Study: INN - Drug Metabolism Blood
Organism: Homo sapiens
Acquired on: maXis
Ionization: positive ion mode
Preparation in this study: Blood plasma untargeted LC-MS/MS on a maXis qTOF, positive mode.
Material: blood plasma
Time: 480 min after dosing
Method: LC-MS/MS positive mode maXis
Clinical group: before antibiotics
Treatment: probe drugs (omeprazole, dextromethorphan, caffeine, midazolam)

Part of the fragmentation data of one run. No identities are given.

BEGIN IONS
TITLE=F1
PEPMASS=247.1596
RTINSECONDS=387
80.9469 116
124.0867 999
125.0930 290
141.9810 50
148.0863 152
204.8568 66
206.1380 191
207.1451 102
247.1587 238
END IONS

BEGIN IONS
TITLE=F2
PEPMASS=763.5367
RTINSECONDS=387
100.1151 88
101.0726 999
102.0787 159
161.1362 96
184.0767 159
184.8866 88
196.8626 108
249.0700 99
251.7694 85
278.8087 99
286.8657 108
287.8436 85
328.7305 91
370.2290 91
445.4043 88
469.5499 161
486.3601 85
605.3966 102
664.4888 136
673.5355 91
696.4152 108
726.8191 99
END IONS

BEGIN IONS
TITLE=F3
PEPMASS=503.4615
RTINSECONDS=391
106.9680 642
107.9677 904
129.9927 832
149.0969 785
157.0985 737
158.9640 785
180.9149 999
185.8989 761
196.8665 571
197.0817 785
209.8943 761
247.0456 642
283.1121 856
333.8380 619
334.0237 666
342.7675 619
386.1176 761
443.3362 619
443.3620 619
465.7448 713
501.3624 952
501.4420 689
END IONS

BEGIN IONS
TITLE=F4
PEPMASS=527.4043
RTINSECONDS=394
107.9668 127
118.0837 78
119.9544 78
181.8756 86
187.9399 81
190.9066 118
192.0714 75
222.0478 86
269.1066 102
273.2510 78
337.0396 94
345.9633 89
357.1470 167
388.9125 78
408.9152 94
444.7091 89
446.7077 89
465.7709 83
491.7038 102
499.0288 78
525.2257 116
527.4009 999
END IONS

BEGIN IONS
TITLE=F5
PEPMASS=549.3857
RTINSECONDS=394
80.9511 999
123.9412 409
149.1285 606
220.8230 377
223.8819 311
226.9490 409
242.8459 377
247.0086 475
296.2542 393
351.3781 508
434.3138 491
458.0722 377
489.7306 327
509.9994 409
517.5103 688
518.9839 442
546.3500 327
546.7753 311
547.4679 753
END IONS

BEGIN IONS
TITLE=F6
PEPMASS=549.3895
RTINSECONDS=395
146.9124 162
150.9781 150
204.9847 191
217.0879 202
226.8767 144
263.0357 173
304.1963 202
324.1935 219
331.9583 150
359.1467 139
360.1446 173
367.1433 185
368.8207 167
378.7243 179
382.1155 191
433.7569 156
437.1852 185
465.0710 323
510.2950 173
525.7000 277
547.4292 237
549.3837 999
END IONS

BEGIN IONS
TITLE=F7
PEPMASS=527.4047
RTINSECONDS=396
82.9471 157
188.1316 104
188.9039 113
190.9044 110
226.9485 89
275.1620 107
288.9456 95
292.9108 98
299.1258 113
325.1335 95
355.1381 95
356.7517 89
359.1552 92
482.3855 89
495.9458 98
498.7975 125
507.4045 89
509.3922 142
524.6044 127
525.1089 92
525.4286 95
527.4026 999
END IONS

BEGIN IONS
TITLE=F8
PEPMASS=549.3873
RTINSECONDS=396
80.9499 211
190.9052 327
213.9820 237
228.8938 224
245.9868 179
259.9295 205
282.2771 179
294.3216 192
298.3450 166
303.2423 186
378.6823 179
379.2123 192
403.3719 199
442.8908 205
445.7568 250
491.2396 173
523.5748 199
527.0125 346
545.9146 179
547.1734 211
547.6253 179
549.3889 999
END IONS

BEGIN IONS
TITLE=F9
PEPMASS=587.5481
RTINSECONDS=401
80.9487 190
129.9879 107
195.9744 113
217.0790 113
250.8663 89
256.2636 98
268.9063 151
299.1359 341
337.1289 113
361.7905 89
377.1606 83
390.8699 95
434.9806 107
450.8451 92
459.1416 89
475.3350 116
534.9250 92
545.3604 83
550.3741 133
585.4471 95
585.4898 136
587.5485 999
END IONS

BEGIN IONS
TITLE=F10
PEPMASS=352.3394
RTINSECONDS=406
75.0289 239
83.0772 53
93.0370 41
99.0661 61
105.0753 177
111.1155 81
113.0818 106
119.0903 77
127.0925 73
153.1677 46
157.1407 43
175.1555 50
194.1664 51
227.2211 41
274.2669 43
311.3047 50
313.3083 53
327.3026 53
329.3207 999
330.3306 281
347.2645 43
352.3390 552
END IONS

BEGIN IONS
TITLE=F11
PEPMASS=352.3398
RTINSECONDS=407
77.0452 119
82.9454 94
83.0874 94
93.0377 232
99.0643 201
105.0812 94
120.0921 72
145.1060 224
167.9921 66
213.1387 94
216.8899 97
226.9505 83
244.8492 75
273.2541 105
276.8741 108
278.9925 72
311.3159 91
329.3186 999
330.3206 251
331.3175 124
350.2355 77
352.3393 312
END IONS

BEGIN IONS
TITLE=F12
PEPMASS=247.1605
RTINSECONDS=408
80.9493 253
120.9600 63
124.0872 999
125.0904 108
132.9858 51
148.0892 106
163.0739 55
165.1145 226
174.1798 72
183.9729 53
188.0650 76
189.1138 46
206.0679 49
206.1471 135
END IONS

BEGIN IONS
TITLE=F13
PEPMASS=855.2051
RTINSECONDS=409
216.9197 54
281.0573 68
297.0779 43
298.0864 43
299.0590 120
355.0708 185
356.0756 58
357.0720 103
359.0274 75
371.1016 173
372.1043 161
373.1015 121
430.0948 92
431.0898 42
445.1230 81
447.1194 88
448.1185 60
472.6712 44
503.1357 48
619.5324 74
699.3929 44
855.2031 999
END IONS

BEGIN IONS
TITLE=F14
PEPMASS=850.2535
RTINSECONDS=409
115.0796 173
147.0643 173
207.0340 271
225.0428 306
226.0645 151
281.0520 369
299.0606 573
300.0741 160
352.8964 151
355.0745 613
356.0694 999
357.0722 404
359.0253 333
371.0995 764
372.1035 697
445.1252 466
446.1171 271
506.1090 204
559.4966 169
621.3711 204
681.1470 155
813.9442 178
END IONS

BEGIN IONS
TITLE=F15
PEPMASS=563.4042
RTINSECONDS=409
96.9244 78
118.9708 112
161.0161 89
174.9865 95
197.1475 114
205.0895 103
217.0495 98
253.8693 84
272.8763 95
282.2787 123
310.3086 237
314.7831 98
351.7844 131
381.9243 81
388.8429 89
415.2218 123
472.7786 154
560.3915 137
560.5099 204
561.3770 84
561.5218 134
563.4036 999
END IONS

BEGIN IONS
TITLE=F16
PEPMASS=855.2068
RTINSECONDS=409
223.0632 85
297.0841 91
299.0587 58
341.0194 63
342.8941 41
355.0702 110
356.0761 110
357.0652 112
358.0665 93
360.0421 43
371.1002 130
372.1009 109
373.0970 197
374.1023 39
430.0815 42
446.1266 86
553.8132 52
623.3835 37
741.9977 40
742.2209 37
853.5736 42
855.2057 999
END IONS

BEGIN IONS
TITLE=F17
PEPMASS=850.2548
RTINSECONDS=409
223.0622 529
266.9972 175
281.0482 188
285.0073 188
297.0768 160
299.0620 260
341.0150 135
355.0707 818
356.0656 388
357.0681 448
359.0270 225
360.0242 163
361.0243 235
371.0984 999
372.0987 279
373.1164 257
429.1068 216
432.0988 144
445.1345 266
446.1257 269
504.1151 175
653.0176 132
END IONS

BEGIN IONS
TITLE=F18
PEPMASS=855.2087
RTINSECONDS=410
107.9728 50
266.9971 42
287.8338 47
300.0635 40
355.0710 73
356.0610 72
357.0701 75
360.0240 41
361.0296 73
371.1022 186
372.0966 56
373.0939 69
418.7037 45
430.0983 41
446.1200 76
522.1310 61
579.1249 44
581.3398 47
592.8419 42
619.5682 43
687.5713 50
855.2065 999
END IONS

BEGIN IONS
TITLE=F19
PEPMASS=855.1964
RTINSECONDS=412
136.0506 39
221.0835 45
223.0656 55
226.9481 59
297.0890 87
299.0774 39
355.0700 47
356.0727 44
357.0696 56
371.1003 150
372.0964 82
373.1026 89
429.0908 53
430.1045 61
432.0912 51
445.1186 103
446.1187 85
447.1133 62
521.1401 47
682.9818 43
710.1713 41
855.2089 999
END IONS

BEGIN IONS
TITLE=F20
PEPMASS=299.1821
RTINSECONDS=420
82.9489 83
184.8914 129
241.9023 92
253.1878 64
299.1844 999
END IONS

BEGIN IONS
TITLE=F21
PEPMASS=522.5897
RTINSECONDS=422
80.9520 848
132.9909 735
176.0310 565
184.8894 527
185.8578 490
200.8418 584
225.8806 641
231.0298 999
243.0066 433
244.0371 565
258.8211 414
262.0168 905
269.1537 565
282.2807 603
330.9183 848
349.1624 772
349.9691 414
381.2994 414
396.7414 716
430.8911 509
504.3402 490
520.2563 490
END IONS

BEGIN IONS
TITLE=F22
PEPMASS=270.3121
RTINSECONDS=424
87.9784 65
186.2165 106
230.1262 68
270.3160 999
END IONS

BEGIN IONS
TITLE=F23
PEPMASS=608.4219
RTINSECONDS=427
82.9478 151
129.9859 106
208.8945 142
216.9141 164
260.9247 139
273.1067 119
278.2232 97
280.7993 106
317.9729 129
374.9212 97
388.6769 103
441.7944 113
472.9641 174
478.8457 126
489.0074 110
549.3753 129
552.9909 103
570.2801 116
577.4186 100
603.4379 110
605.5132 174
608.4167 999
END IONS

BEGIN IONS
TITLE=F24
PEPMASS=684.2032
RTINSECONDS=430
221.0804 109
239.0938 214
266.9983 145
281.0544 102
285.0112 108
295.1016 93
299.0573 103
300.0641 98
341.0156 275
342.0178 117
355.0714 507
356.0671 280
357.0704 142
359.0263 545
360.0322 189
361.0251 74
400.9839 82
429.0896 999
430.0878 452
431.0883 300
432.0811 130
684.2023 929
END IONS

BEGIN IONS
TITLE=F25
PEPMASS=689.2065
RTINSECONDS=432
225.0439 309
239.0961 284
241.0923 363
299.0601 287
341.0176 232
343.0121 334
355.0727 381
356.0721 418
357.0669 297
359.0260 235
361.0233 616
362.0294 386
402.9792 297
429.0910 475
430.0898 329
431.0833 791
432.0905 284
686.2018 999
686.4390 344
687.1245 173
687.1984 502
687.4471 173
END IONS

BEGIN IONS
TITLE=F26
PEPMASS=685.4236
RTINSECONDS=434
221.0834 300
222.0856 111
225.0426 99
239.0942 284
281.0521 98
295.1019 120
299.0609 291
341.0158 574
355.0691 569
356.0710 268
357.0695 187
359.0284 391
360.0406 147
371.1120 117
418.9947 159
429.0873 999
430.0912 346
431.0834 115
432.0831 92
433.0959 79
475.0128 84
489.0440 87
END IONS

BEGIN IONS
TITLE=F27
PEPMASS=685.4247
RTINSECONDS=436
168.1380 113
216.9264 177
221.0822 229
239.0939 207
285.0165 99
288.8427 94
301.0427 99
313.1886 94
341.0164 327
342.0240 111
355.0722 309
356.0754 186
357.0746 174
359.0237 473
373.0331 134
429.0881 999
430.0861 603
431.0877 163
433.0788 94
491.2454 106
638.0342 148
683.4289 210
END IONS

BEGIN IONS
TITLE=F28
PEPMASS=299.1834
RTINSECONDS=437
80.9516 113
231.0272 104
232.9781 88
254.2654 117
299.1835 999
END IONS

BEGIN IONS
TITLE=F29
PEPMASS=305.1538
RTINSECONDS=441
80.9403 102
90.9778 145
173.8987 95
303.1453 138
305.1552 999
END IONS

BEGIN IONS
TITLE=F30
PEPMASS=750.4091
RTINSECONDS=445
164.9248 94
216.9270 120
223.8772 123
234.9043 97
312.9179 94
322.1182 81
327.0309 86
331.1410 78
355.1551 94
381.7614 89
400.8594 102
429.8310 78
536.8038 125
626.3326 120
655.2813 157
684.8200 105
695.3525 118
698.8651 81
709.3275 141
709.3864 999
710.3872 290
711.3943 256
END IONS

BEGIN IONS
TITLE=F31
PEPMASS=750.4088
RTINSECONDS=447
140.0719 68
162.0225 64
189.0257 91
191.1452 75
216.9223 82
226.9507 62
302.9687 66
345.9112 87
352.8907 59
487.8120 64
508.4455 64
548.8292 61
556.7158 80
614.8309 87
672.8406 93
693.3188 84
694.3757 102
709.3840 999
710.3984 260
711.3903 325
712.3745 121
746.5316 61
END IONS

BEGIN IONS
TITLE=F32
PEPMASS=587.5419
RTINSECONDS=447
132.9846 58
158.9681 90
184.8894 80
190.9275 55
216.9204 106
234.9037 53
250.8510 49
258.8086 60
272.9507 48
286.9065 43
296.3311 44
299.1470 56
323.1320 68
381.7950 51
384.8520 70
421.0176 53
421.2089 53
456.7935 46
456.8733 43
474.1518 58
585.4387 177
587.5457 999
END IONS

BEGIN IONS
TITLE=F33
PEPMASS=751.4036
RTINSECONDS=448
90.9785 64
158.9654 64
166.1692 64
216.9218 201
219.0963 60
226.9482 202
255.1134 60
310.8629 66
336.0424 60
391.0851 97
432.9662 60
514.6597 77
556.8721 64
576.8842 64
666.7640 62
680.7652 71
693.3494 223
709.3799 999
709.8859 60
710.3815 352
711.3811 412
712.3765 178
END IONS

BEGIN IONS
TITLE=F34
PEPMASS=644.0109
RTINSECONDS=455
197.0515 107
232.8123 51
256.8858 72
385.3029 107
448.8156 64
569.6559 80
587.6635 54
594.9948 78
644.0071 999
END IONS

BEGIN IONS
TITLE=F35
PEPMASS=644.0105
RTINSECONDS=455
115.9805 93
172.9944 84
188.9170 87
194.0043 84
232.9386 48
248.1153 107
348.7993 53
352.1565 70
365.7927 109
391.7836 95
436.7599 73
501.2693 118
601.6501 51
644.0135 999
END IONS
